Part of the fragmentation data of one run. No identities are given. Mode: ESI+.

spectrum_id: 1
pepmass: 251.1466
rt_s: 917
mz: [233.138, 139.038, 209.084, 149.025, 75.027, 157.099, 129.072, 215.115, 205.158, 195.094, 177.053, 121.033, 187.149, 135.082, 215.133, 163.078, 163.117, 205.035, 233.200, 117.068, 187.089, 223.138, 169.103, 202.113, 159.006]
i: [100, 25, 10, 9, 9, 7, 7, 7, 6, 6, 5, 5, 5, 4, 4, 3, 3, 3, 3, 3, 2, 2, 2, 2, 2]

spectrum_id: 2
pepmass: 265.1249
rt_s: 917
mz: [219.153, 217.141, 247.113, 175.116, 205.072, 245.171, 247.185, 179.054, 247.137, 105.035, 183.117, 219.082, 217.157, 229.132, 248.133, 75.030, 103.023, 145.070, 201.076, 229.108, 145.103, 135.063, 171.086, 155.085, 133.066, 173.106, 221.025, 220.178, 149.022, 91.056, 117.074, 219.197, 201.133, 121.007, 183.093, 131.053]
i: [100, 64, 58, 50, 34, 30, 24, 21, 21, 17, 15, 15, 15, 14, 13, 12, 12, 11, 10, 10, 10, 9, 9, 8, 8, 8, 7, 7, 7, 7, 6, 6, 6, 6, 5, 5]

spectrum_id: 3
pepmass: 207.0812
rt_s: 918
mz: [149.060, 189.129, 189.092, 189.165, 147.115, 179.067, 143.086, 191.000, 161.138, 151.075, 149.038, 149.133, 161.058, 133.099, 165.088, 189.153, 133.063, 161.093, 109.063, 166.087, 160.953, 161.028, 113.060, 165.054, 85.069, 149.102, 123.082, 171.116, 161.012, 161.102, 123.117, 121.100, 189.066, 109.095, 145.106, 133.038]
i: [100, 76, 56, 42, 40, 38, 34, 25, 23, 16, 16, 16, 16, 16, 16, 16, 15, 15, 14, 14, 14, 14, 12, 12, 11, 11, 10, 10, 10, 10, 9, 8, 8, 8, 8, 7]

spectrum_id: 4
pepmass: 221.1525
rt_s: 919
mz: [193.159, 165.093, 203.147, 177.058, 206.171, 203.101, 153.087, 203.178, 147.087, 161.097, 137.101, 175.114, 175.157, 57.072, 163.075, 109.100, 123.083, 137.088, 175.147, 111.082, 203.140, 175.057, 175.140, 121.102, 212.116, 203.107, 193.138, 185.139, 175.099, 133.097, 133.107, 203.122, 179.106, 163.121, 135.080, 134.113]
i: [100, 50, 34, 33, 27, 24, 21, 20, 20, 20, 18, 13, 13, 12, 11, 11, 10, 10, 10, 10, 8, 7, 6, 6, 5, 5, 5, 5, 5, 4, 4, 3, 2, 2, 2, 2]

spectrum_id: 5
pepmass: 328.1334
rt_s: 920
mz: [328.134, 310.125, 160.018, 149.098, 213.061, 178.029, 292.204, 202.108, 310.237, 297.114, 246.167, 259.187, 246.150, 143.094, 310.153, 123.118, 165.093, 284.685, 121.101, 282.057, 258.864, 238.016, 212.116, 184.131, 156.148, 216.116, 177.097, 176.061, 160.040, 91.053, 297.125]
i: [100, 14, 13, 7, 6, 4, 4, 3, 3, 3, 2, 2, 2, 2, 2, 1, 1, 1, 1, 1, 1, 1, 1, 1, 1, 1, 1, 1, 1, 1, 1]

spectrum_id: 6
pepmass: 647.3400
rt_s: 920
mz: [647.342, 433.221, 216.125, 386.219, 459.235, 202.108, 393.195, 600.357, 600.329, 123.119, 416.239, 298.196, 515.296, 431.848]
i: [100, 54, 15, 5, 4, 4, 3, 2, 2, 2, 1, 1, 1, 1]

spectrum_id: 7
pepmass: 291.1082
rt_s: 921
mz: [159.065, 273.194, 255.217, 203.062, 202.108, 273.215, 99.048, 273.113, 203.089, 123.118, 187.025, 181.082, 273.239]
i: [100, 7, 7, 5, 4, 4, 3, 3, 2, 2, 2, 2, 2]

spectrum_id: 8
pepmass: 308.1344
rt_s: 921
mz: [159.067, 290.179, 291.124, 99.044, 284.189, 202.112, 308.130, 290.136]
i: [100, 10, 4, 4, 3, 2, 2, 2]

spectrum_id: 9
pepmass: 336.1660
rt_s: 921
mz: [336.170, 202.108, 131.068, 130.064, 143.094, 123.122, 290.206, 284.191, 186.068, 84.077, 204.084, 318.135, 318.162, 318.199, 132.074, 184.132, 145.053, 208.079, 302.203, 203.120, 81.070, 132.059, 290.149, 284.198, 246.152, 107.091, 216.125, 215.144, 186.084]
i: [100, 82, 48, 35, 27, 26, 23, 19, 17, 17, 16, 16, 16, 16, 16, 15, 14, 13, 12, 10, 8, 8, 8, 8, 7, 7, 7, 3, 3]

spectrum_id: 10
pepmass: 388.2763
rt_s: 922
mz: [355.075, 186.226, 267.003, 371.102, 370.251, 99.118, 316.170, 85.105, 169.197, 388.276, 324.229, 203.064, 202.116, 285.017, 123.111, 202.108, 250.163, 71.087, 226.073, 113.134, 213.059, 371.221, 205.163, 352.244, 57.073, 169.192, 143.095, 121.103, 165.097, 370.286, 327.220, 81.073, 284.184, 202.102, 169.103, 216.120]
i: [100, 89, 48, 34, 32, 30, 28, 26, 21, 17, 14, 14, 12, 12, 12, 11, 11, 11, 10, 10, 10, 10, 10, 10, 9, 9, 8, 8, 7, 7, 6, 6, 6, 5, 5, 4]

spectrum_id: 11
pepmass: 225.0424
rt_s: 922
mz: [146.071, 123.002, 207.145, 209.032, 179.061, 151.035, 183.098, 183.965, 197.070, 179.029, 179.145, 209.043, 207.090, 147.079, 165.128, 161.130, 155.123, 184.055, 197.139, 141.017, 197.087, 189.139, 197.051, 179.079, 185.022, 179.100, 169.124, 131.052, 207.180, 202.128, 109.097, 178.999, 179.018, 99.080, 167.038, 161.141]
i: [100, 84, 78, 70, 53, 52, 40, 26, 23, 22, 21, 21, 20, 19, 18, 18, 18, 14, 13, 13, 11, 10, 9, 9, 9, 9, 8, 7, 7, 7, 7, 6, 6, 6, 6, 6]

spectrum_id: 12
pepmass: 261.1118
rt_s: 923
mz: [233.158, 261.112, 120.081, 161.059, 149.062, 101.061, 155.108, 173.003, 243.132, 113.060, 225.138, 173.130, 105.036, 216.130, 215.072, 215.095, 201.086, 173.104, 113.070, 113.093, 173.088, 173.018, 95.084]
i: [100, 93, 81, 80, 67, 60, 58, 50, 38, 38, 33, 29, 25, 24, 24, 24, 23, 22, 17, 17, 7, 7, 5]

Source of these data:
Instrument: TripleTOF 5600
Treatment: 1 M NaCl (optimal)
Method: TripleTOF 5600+ positive, Phenyl-Hexyl nanoLC
Run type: medium control
Material: culture medium
Project: Untargeted Metabolomics of cell-free extracts from Aspergillus sydowii grown under low- and high-salt conditions
Repository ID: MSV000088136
